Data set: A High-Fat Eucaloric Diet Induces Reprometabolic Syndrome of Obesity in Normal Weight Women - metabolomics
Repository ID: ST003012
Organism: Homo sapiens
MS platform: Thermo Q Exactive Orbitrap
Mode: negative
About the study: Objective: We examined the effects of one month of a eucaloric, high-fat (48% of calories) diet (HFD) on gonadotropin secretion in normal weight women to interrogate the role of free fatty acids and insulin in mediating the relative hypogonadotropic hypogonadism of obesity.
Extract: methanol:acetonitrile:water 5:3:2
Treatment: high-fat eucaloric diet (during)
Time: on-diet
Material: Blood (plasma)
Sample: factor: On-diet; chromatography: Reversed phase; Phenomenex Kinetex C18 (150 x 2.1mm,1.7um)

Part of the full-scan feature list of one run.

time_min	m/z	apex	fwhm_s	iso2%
2.81	313.239	5.4e4	1	-
2.82	618.485	5.3e4	4	-
2.82	198.931	4.9e4	5	-
2.83	126.030	7.5e4	16	-
2.83	473.365	5.8e4	3	-
2.83	298.157	5.5e4	2	-
2.84	778.564	1.6e5	13	-
2.84	375.269	1.2e5	31	-
2.84	804.575	1.1e5	13	-
2.84	392.320	9.9e4	5	-
2.84	277.185	6.5e4	4	-
2.84	189.041	5.9e4	5	-
2.84	221.104	5.6e4	3	-
2.84	129.029	4.3e4	2	-
2.85	116.923	2.6e5	12	-
2.85	535.405	1.3e5	20	-
2.85	853.580	8.2e4	12	-
2.85	375.274	7.7e4	1	-
2.85	194.049	7.3e4	7	-
2.85	831.675	5.6e4	3	-
2.85	689.584	4.5e4	3	-
2.85	84.020	6.6e4	4	-
2.85	263.105	6.4e4	4	-
2.85	117.931	5.8e4	1	-
2.85	121.003	5.0e4	3	-
2.86	124.058	6.0e4	5	-
2.87	245.116	6.6e4	2	-
2.87	226.110	1.4e5	14	-
2.87	213.078	7.8e4	6	-
2.87	212.069	6.5e4	1	-
2.87	256.095	6.0e4	2	-
2.88	415.322	1.3e5	2	-
2.88	129.045	1.1e5	26	-
2.88	230.068	8.6e4	7	-
2.88	145.059	8.1e4	10	-
2.88	451.292	6.2e4	8	-
2.88	147.075	7.3e4	5	-
2.88	820.606	6.0e4	10	-
2.89	124.014	1.2e5	5	-
2.89	657.336	1.2e5	22	-
2.89	232.084	1.0e5	7	-
2.89	268.096	8.4e4	7	-
2.89	265.121	8.2e4	8	-
2.89	186.041	8.2e4	5	-
2.89	282.111	8.1e4	10	-
2.89	185.066	8.1e4	2	-
2.89	236.094	8.1e4	4	-
2.89	317.127	7.9e4	3	-
2.89	144.043	7.8e4	4	-
2.89	141.066	7.8e4	11	-
2.89	218.068	7.7e4	4	-
2.89	227.069	7.5e4	5	-
2.89	212.057	7.5e4	5	-
2.89	281.127	7.3e4	4	-
2.89	209.058	7.1e4	3	-
2.89	224.069	6.3e4	3	-
2.89	163.098	5.9e4	4	-
2.89	844.607	9.3e4	14	-
2.89	207.105	7.5e4	5	-
2.89	101.023	7.2e4	6	-
2.90	94.040	3.2e5	5	-
2.90	108.032	8.9e4	7	-
2.90	123.038	6.6e4	6	-
2.91	341.270	1.3e5	2	-
2.91	226.093	9.7e4	7	-
2.91	238.110	8.7e4	3	-
2.91	290.116	7.7e4	4	-
2.91	387.294	7.2e4	3	-
2.91	208.062	6.7e4	4	-
2.92	116.924	3.7e5	4	-
2.92	598.371	2.2e5	4	-
2.92	285.083	1.5e5	14	-
2.92	780.574	1.0e5	4	-
2.92	124.998	1.0e5	6	-
2.92	97.328	9.3e4	51	-
2.92	201.957	8.4e4	3	-
2.92	613.329	8.0e4	8	-
2.92	474.389	7.8e4	2	-
2.92	194.905	6.3e4	8	-
2.92	103.039	5.9e4	2	-
2.92	93.824	5.5e4	3	-
2.92	611.330	3.7e5	30	-
2.92	329.288	2.6e5	14	-
2.92	451.325	1.3e5	4	-
2.92	672.353	1.3e5	7	-
2.92	785.670	1.1e5	20	-
2.92	521.390	1.1e5	14	-
2.92	765.556	8.0e4	4	-
2.92	898.491	7.6e4	3	-
2.92	535.351	7.5e4	2	-
2.92	297.244	6.9e4	6	-
2.93	110.023	7.4e4	25	-
2.93	116.936	7.7e4	2	-
2.94	222.078	1.5e5	6	-
2.94	249.089	1.3e5	5	-
2.94	197.057	1.2e5	8	-
2.94	244.084	8.6e4	9	-
2.94	153.030	7.2e4	4	-
2.94	80.024	4.4e5	6	-
2.94	155.035	4.1e5	2	-
2.94	66.008	4.0e5	5	-
2.94	142.040	3.9e5	8	-
2.94	188.057	3.4e5	6	-
2.94	108.038	3.4e5	5	-
2.94	204.089	3.3e5	9	-
2.94	94.003	2.9e5	8	-
2.94	166.061	2.0e5	13	-
2.94	215.068	1.4e5	5	-
2.94	164.057	1.3e5	7	-
2.94	199.098	1.2e5	8	-
2.94	122.054	1.2e5	5	-
2.94	267.111	1.2e5	7	-
2.94	276.101	1.1e5	5	-
2.94	203.105	9.8e4	6	-
2.94	144.043	9.5e4	3	-
2.94	167.020	9.1e4	3	-
2.95	242.176	1.8e5	6	-
2.95	367.358	8.0e4	4	-
2.95	677.450	7.9e4	4	-
2.95	65.171	2.6e5	1	-
2.95	269.249	2.4e5	2	-
2.95	789.592	1.5e5	2	-
2.95	411.348	1.5e5	4	-
2.95	293.180	1.4e5	8	-
2.95	395.151	1.3e5	2	-
2.95	313.192	1.2e5	1	-
2.95	750.545	1.0e5	3	-
2.95	445.333	8.1e4	3	-
2.96	417.341	4.1e5	5	-
2.96	807.604	3.5e5	2	-
2.96	663.507	3.2e5	2	-
2.96	447.349	2.8e5	6	-
2.96	355.159	2.6e5	2	-
2.96	65.059	2.1e5	3	-
2.96	612.332	2.0e5	20	-
2.96	701.539	1.4e5	26	-
2.96	700.530	1.4e5	5	-
2.96	353.281	1.3e5	2	-
2.96	291.210	1.3e5	1	-
2.96	374.281	1.2e5	2	-
2.96	189.041	7.8e4	6	-
2.97	256.222	2.8e5	2	-
2.97	754.576	2.7e5	5	-
2.97	495.318	2.1e5	3	-
2.97	194.049	1.6e5	13	-
2.97	794.572	1.4e5	10	-
2.97	246.100	1.3e5	10	-
2.97	861.550	1.2e5	11	-
2.97	131.009	1.5e5	5	-
2.97	248.080	1.3e5	7	-
2.97	66.942	1.1e5	2	-
2.98	140.045	3.7e5	3	-
2.98	254.116	3.5e5	3	-
2.98	243.100	3.1e5	6	-
2.98	178.061	3.1e5	6	-
2.98	96.008	2.6e5	6	-
2.98	98.035	2.5e5	3	-
2.98	280.132	2.5e5	5	-
2.98	79.029	2.3e5	5	-
2.98	279.112	2.2e5	6	-
2.98	81.044	2.1e5	4	-
2.98	218.104	1.8e5	7	-
2.98	573.453	1.7e5	3	-
2.98	307.143	1.6e5	7	-
2.98	263.105	1.4e5	7	-
2.98	217.084	1.4e5	4	-
2.98	339.266	1.3e5	4	-
2.98	190.062	1.3e5	5	-
2.98	192.077	1.3e5	12	-
2.98	208.062	1.2e5	5	-
2.98	265.096	1.2e5	5	-
2.98	240.089	1.1e5	11	-
2.98	134.046	1.1e5	14	-
2.98	160.087	1.0e5	3	-
2.98	164.057	1.3e5	4	-
2.98	671.297	9.7e4	7	-
2.98	309.175	9.5e4	13	-
2.99	341.270	3.3e5	3	-
2.99	68.062	3.2e5	2	-
2.99	228.089	2.5e5	8	-
2.99	365.281	1.5e5	4	-
2.99	299.259	1.1e5	4	-
2.99	112.050	1.0e5	6	-
2.99	223.073	4.5e5	4	-
2.99	317.226	4.3e5	2	-
2.99	282.236	4.2e5	2	-
2.99	381.175	4.2e5	1	-
2.99	94.040	3.9e5	3	-
2.99	229.084	3.8e5	6	-
2.99	240.100	3.7e5	6	-
2.99	137.046	3.7e5	6	-
2.99	89.013	3.6e5	3	-
2.99	67.029	3.6e5	3	-
2.99	170.046	3.3e5	6	-
2.99	226.084	3.2e5	6	-
2.99	215.105	3.2e5	5	-
2.99	182.046	3.1e5	4	-
2.99	176.093	3.0e5	6	-
2.99	135.944	3.0e5	43	-
2.99	521.334	2.9e5	3	-
2.99	187.081	2.9e5	4	-
2.99	230.105	2.8e5	6	-
2.99	173.057	2.8e5	3	-
2.99	180.033	2.7e5	30	-
2.99	312.172	2.7e5	13	-
2.99	346.287	2.7e5	2	-
2.99	191.093	2.6e5	6	-
2.99	689.522	2.6e5	3	-
2.99	137.034	2.5e5	62	-
2.99	293.127	2.5e5	4	-
2.99	201.078	2.4e5	8	-
2.99	250.085	2.4e5	2	-
2.99	278.116	2.4e5	6	-
2.99	253.121	2.3e5	4	-
2.99	728.559	2.3e5	3	-
2.99	727.549	2.3e5	21	-
2.99	67.949	2.3e5	2	-
2.99	379.297	2.2e5	3	-
2.99	400.297	2.2e5	4	-
2.99	111.055	2.1e5	4	-
2.99	690.525	2.1e5	3	-
2.99	93.044	2.1e5	2	-
2.99	214.092	2.1e5	5	-
2.99	473.364	2.1e5	4	-
2.99	226.092	2.1e5	2	-
2.99	443.357	2.0e5	3	-
2.99	255.100	2.0e5	8	-
2.99	151.050	1.9e5	6	-
2.99	268.132	1.9e5	5	-
2.99	193.072	1.8e5	12	-
2.99	815.609	1.8e5	2	-
2.99	203.057	1.7e5	6	-
2.99	100.039	1.7e5	4	-
2.99	257.116	1.7e5	5	-
2.99	222.078	1.7e5	5	-
2.99	202.109	1.7e5	6	-
2.99	206.068	1.7e5	4	-
2.99	421.167	1.6e5	3	-
2.99	253.096	1.6e5	2	-
2.99	755.580	1.6e5	8	-
2.99	154.061	1.6e5	6	-
2.99	639.576	1.6e5	2	-
2.99	282.111	1.5e5	4	-
2.99	242.105	1.5e5	7	-
2.99	139.050	1.5e5	43	-
2.99	319.143	1.5e5	3	-
2.99	231.100	1.5e5	3	-
2.99	230.068	1.5e5	4	-
2.99	235.074	1.5e5	8	-
2.99	217.073	1.5e5	3	-
2.99	126.030	1.4e5	3	-
2.99	139.061	1.4e5	7	-
2.99	229.121	1.3e5	9	-
2.99	393.313	1.3e5	3	-
2.99	232.084	1.3e5	7	-
2.99	70.563	1.3e5	2	-
2.99	418.308	1.3e5	2	-
2.99	179.093	1.3e5	14	-
2.99	267.100	1.3e5	5	-
2.99	253.084	1.2e5	4	-
2.99	174.086	1.2e5	6	-
2.99	135.038	1.2e5	9	-
2.99	245.116	1.2e5	5	-
2.99	366.226	1.2e5	2	-
2.99	292.132	1.1e5	7	-
2.99	343.267	1.1e5	2	-
2.99	213.078	1.1e5	5	-
2.99	149.054	1.1e5	18	-
2.99	153.030	1.0e5	5	-
2.99	203.105	1.0e5	10	-
2.99	178.073	1.0e5	8	-
2.99	926.656	9.7e4	2	-
2.99	265.121	9.6e4	7	-
2.99	185.027	9.2e4	23	-
2.99	147.055	8.9e4	5	-
2.99	145.059	8.5e4	4	-
3.00	219.088	1.3e5	12	-
3.00	778.575	1.3e5	2	-
3.00	84.019	1.3e5	10	-
3.00	923.829	1.1e5	2	-
3.00	264.101	3.3e5	6	-
3.00	305.127	2.4e5	3	-
3.00	176.082	1.2e5	5	-
3.00	172.051	1.0e5	5	-
3.00	152.082	8.7e4	9	-
3.01	349.236	4.4e5	4	-
3.01	241.121	1.6e5	5	-
3.01	449.364	1.5e5	6	-
3.01	415.308	1.4e5	4	-
3.01	94.979	1.0e5	28	-
3.01	215.093	8.4e4	3	-
3.01	116.034	8.3e4	10	-
3.01	591.464	1.0e5	9	-
3.01	145.038	8.2e4	5	-
3.02	114.948	8.7e4	9	-
3.02	116.941	8.2e4	2	-
3.02	244.084	7.7e4	4	-
3.03	317.127	7.7e4	5	-
3.03	246.100	7.4e4	2	-
3.03	284.127	5.8e4	4	-
3.03	124.998	8.0e4	3	-
3.03	209.058	7.2e4	2	-
3.04	451.326	1.5e5	16	-
3.04	637.561	1.2e5	2	-
3.04	407.266	6.8e4	7	-
3.04	102.008	5.2e4	2	-
3.05	214.085	1.0e5	3	-
3.05	116.914	8.1e4	6	-
3.05	73.028	8.1e4	19	-
3.05	192.089	7.3e4	2	-
3.05	154.040	6.4e4	2	-
3.05	253.104	4.9e4	3	-
3.05	266.151	4.9e4	4	-
3.05	277.096	6.2e4	2	-
3.06	267.233	1.5e5	4	-
3.06	119.932	6.0e4	7	-
3.06	479.374	1.1e5	4	-
3.07	116.924	4.2e5	3	-
3.07	701.595	3.7e5	16	-
3.07	534.355	3.0e5	8	-
3.07	473.385	2.2e5	20	-
3.07	403.325	2.1e5	15	-
3.07	389.336	2.1e5	11	-
3.07	779.572	2.0e5	30	-
3.07	818.591	1.9e5	12	-
3.07	362.286	1.9e5	10	-
3.07	594.376	1.7e5	17	-
3.07	389.283	1.6e5	3	-
3.07	375.319	1.1e5	14	-
3.07	365.219	1.0e5	23	-
3.07	521.389	1.0e5	14	-
3.07	351.203	8.5e4	14	-
3.07	729.564	7.9e4	3	-
3.07	703.598	7.4e4	11	-
3.07	454.274	5.6e4	2	-
3.07	155.001	4.1e5	19	-
3.07	669.299	7.8e4	3	-
3.07	702.544	7.0e4	6	-
3.07	160.936	6.7e4	9	-
3.07	117.923	5.8e4	2	-
3.08	115.075	1.0e5	22	-
3.08	265.096	6.9e4	2	-
3.08	329.270	6.2e4	2	-
3.08	353.201	5.3e4	2	-
3.09	116.931	4.2e5	6	-
3.09	865.580	1.2e5	15	-
3.09	418.344	1.0e5	4	-
3.09	375.314	8.1e4	7	-
3.09	474.389	8.0e4	10	-
3.09	614.563	7.7e4	7	-
3.09	171.102	7.3e4	5	-
3.09	761.561	7.0e4	3	-
3.09	146.024	6.9e4	4	-
3.09	593.374	4.3e5	11	-
3.09	597.369	3.9e5	17	-
3.09	265.148	3.6e5	37	-
3.09	687.579	2.9e5	4	-
3.09	612.386	2.2e5	11	-
3.09	599.545	2.0e5	3	-
3.09	671.351	2.0e5	18	-
3.09	493.390	1.7e5	3	-
3.09	551.363	1.6e5	7	-
3.09	842.587	1.5e5	4	-
3.09	657.336	1.4e5	8	-
3.09	340.204	1.4e5	13	-
3.09	375.269	1.2e5	12	-
3.09	580.361	1.2e5	17	-
3.09	285.083	1.2e5	25	-
3.09	140.985	1.2e5	10	-
3.09	852.576	1.1e5	10	-
3.09	468.289	1.1e5	7	-
3.09	116.961	1.1e5	19	-
3.09	617.483	1.0e5	16	-
3.09	867.595	1.0e5	6	-
3.09	677.450	9.9e4	16	-
3.09	341.270	9.4e4	2	-
3.09	780.575	9.3e4	24	-
3.09	886.554	9.2e4	6	-
3.09	851.564	8.6e4	5	-
3.09	803.565	8.5e4	7	-
3.09	765.556	8.4e4	5	-
3.09	171.138	8.2e4	5	-
3.09	256.846	7.5e4	19	-
3.09	116.935	6.9e4	4	-
3.09	315.254	6.4e4	2	-
3.09	819.595	6.3e4	5	-
3.09	671.298	6.3e4	4	-
3.09	76.987	6.0e4	3	-
3.09	750.544	5.7e4	3	-
3.09	112.014	5.1e4	2	-
3.10	702.598	2.1e5	20	-
3.10	786.673	9.6e4	6	-
3.10	389.276	9.4e4	10	-
3.10	83.026	8.6e4	3	-
3.10	298.157	7.6e4	12	-
3.10	844.607	7.5e4	5	-
3.10	375.274	6.8e4	3	-
3.10	224.069	5.9e4	2	-
3.10	207.088	5.8e4	5	-
3.11	785.671	1.0e5	26	-
